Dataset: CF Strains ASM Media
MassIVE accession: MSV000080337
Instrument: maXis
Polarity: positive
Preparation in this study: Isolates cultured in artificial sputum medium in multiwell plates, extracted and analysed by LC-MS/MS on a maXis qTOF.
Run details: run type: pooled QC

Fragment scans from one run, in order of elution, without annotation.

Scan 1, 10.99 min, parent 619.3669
183.0570 180
184.0669 244
218.9275 203
258.0914 173
264.2669 410
274.9346 180
296.9925 203
410.1951 163
455.9888 322
477.9848 220
489.9120 166
539.9987 362
541.0131 210
547.4857 220
548.9844 227
558.0156 345
559.5092 291
573.3564 169
616.5622 288
616.6002 176
617.4147 169
619.3617 999

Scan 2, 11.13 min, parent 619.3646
80.9516 338
177.0551 282
229.0231 277
262.2492 271
264.2668 302
310.9330 230
350.2983 251
359.1450 230
395.9628 266
399.2328 241
413.9702 364
455.9933 323
477.9883 502
478.9747 236
479.3643 266
496.0232 246
515.3045 338
558.0039 307
559.5150 384
573.3501 579
617.5902 364
619.3680 999

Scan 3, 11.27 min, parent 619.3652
50.0274 111
96.8696 141
105.0714 128
165.0946 107
244.0725 90
262.2512 141
280.2634 98
282.0299 119
300.2896 115
327.2051 120
351.9514 105
397.0161 90
477.9888 105
490.2991 100
540.0024 124
558.0151 90
573.3269 105
573.3616 156
616.5674 120
617.3890 154
617.5993 90
619.3678 999

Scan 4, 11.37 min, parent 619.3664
95.0839 229
106.9668 225
156.9778 250
161.0183 291
240.8660 258
264.2706 364
300.2900 229
324.8940 233
351.9702 229
353.2856 233
453.0151 225
477.9796 213
490.3033 213
520.5730 221
540.0174 233
555.2054 258
573.3514 311
573.4847 229
595.4167 262
616.7133 225
617.4787 213
619.3610 999

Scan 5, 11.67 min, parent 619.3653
87.0431 133
116.0821 138
174.0192 101
198.0867 114
242.2815 122
262.2471 107
264.2671 334
282.2850 125
331.2023 116
337.3517 175
373.2662 173
393.9655 111
402.9488 122
423.1472 166
458.0179 142
458.2945 138
537.0618 109
540.0003 133
561.3215 114
573.3685 111
617.4777 109
619.3690 999

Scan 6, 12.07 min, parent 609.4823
87.0447 124
90.9810 135
132.9912 109
133.0898 182
149.0411 116
164.0796 112
257.1370 84
284.1872 79
301.1721 112
310.3027 124
310.9439 82
327.2290 999
328.2331 262
330.0663 73
340.3548 107
342.3159 109
347.3361 77
561.3810 103
563.5450 66
568.9943 67
607.3092 159
609.4823 141

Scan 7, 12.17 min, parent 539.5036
89.0629 129
125.0798 98
159.1242 106
163.1514 106
191.1808 117
226.1742 98
227.2067 125
252.2608 129
256.2641 189
257.2466 112
264.2697 164
266.2745 104
274.2689 96
275.2969 114
281.2930 366
282.2788 999
283.2829 129
299.3083 229
312.2841 112
383.1651 129
536.6183 117
537.3741 108

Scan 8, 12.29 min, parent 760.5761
55.0192 81
124.9133 105
125.0044 83
158.9639 84
184.0740 999
184.1178 108
185.0860 76
321.2848 81
468.2018 64
470.9414 84
496.3292 67
506.2541 68
573.4731 64
609.4772 77
619.5543 83
641.6521 70
645.5377 98
646.5810 78
662.6063 66
756.5051 73
758.0532 87
758.5770 121

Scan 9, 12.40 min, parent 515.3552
121.0713 121
196.9665 127
206.8976 104
242.8513 106
242.9319 125
256.2619 254
260.8359 125
283.2634 129
284.2888 111
284.9494 96
336.8081 100
350.2368 102
354.8499 102
362.2575 102
371.2529 131
381.7983 98
458.2820 94
469.3108 98
470.2316 115
473.2755 113
480.6818 100
515.3562 999

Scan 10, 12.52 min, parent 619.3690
90.9777 83
144.0011 71
150.0580 71
218.9127 83
282.2851 98
318.2755 96
327.2319 68
447.2936 101
489.2977 90
529.3881 70
540.0125 70
540.1076 90
543.3787 73
559.5485 80
561.3226 70
575.2305 75
576.3705 73
583.4456 71
616.4589 68
616.5871 98
617.4637 83
619.3671 999

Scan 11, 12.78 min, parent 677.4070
50.9909 115
67.9459 115
95.0101 125
115.0773 172
124.1102 127
191.1149 115
218.9122 122
252.2735 139
261.1013 120
265.2747 125
269.2519 160
274.7893 120
282.2868 113
507.0054 158
551.3608 170
608.3911 163
642.6138 144
652.9448 137
674.6696 117
675.4443 115
675.5491 115
677.4067 999

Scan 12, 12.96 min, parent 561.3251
139.0748 95
158.9593 117
159.9634 100
162.9108 100
216.9351 124
282.2777 315
299.3060 115
310.3105 91
329.1505 100
330.8470 124
389.2331 124
434.9888 100
438.1953 115
457.2759 177
471.8015 115
515.3208 184
515.3620 93
517.2184 106
534.4758 104
559.3795 494
559.5243 385
561.3297 999

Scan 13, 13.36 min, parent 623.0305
184.0694 213
226.9734 206
232.9236 209
242.8444 177
245.9333 180
261.1306 180
264.2642 220
264.3075 198
291.9402 173
329.9618 206
393.9747 180
415.9557 238
426.1118 198
428.8655 188
450.7584 202
477.9844 336
520.7269 217
540.0007 610
541.0032 242
599.2593 202
619.5942 195
623.0317 999
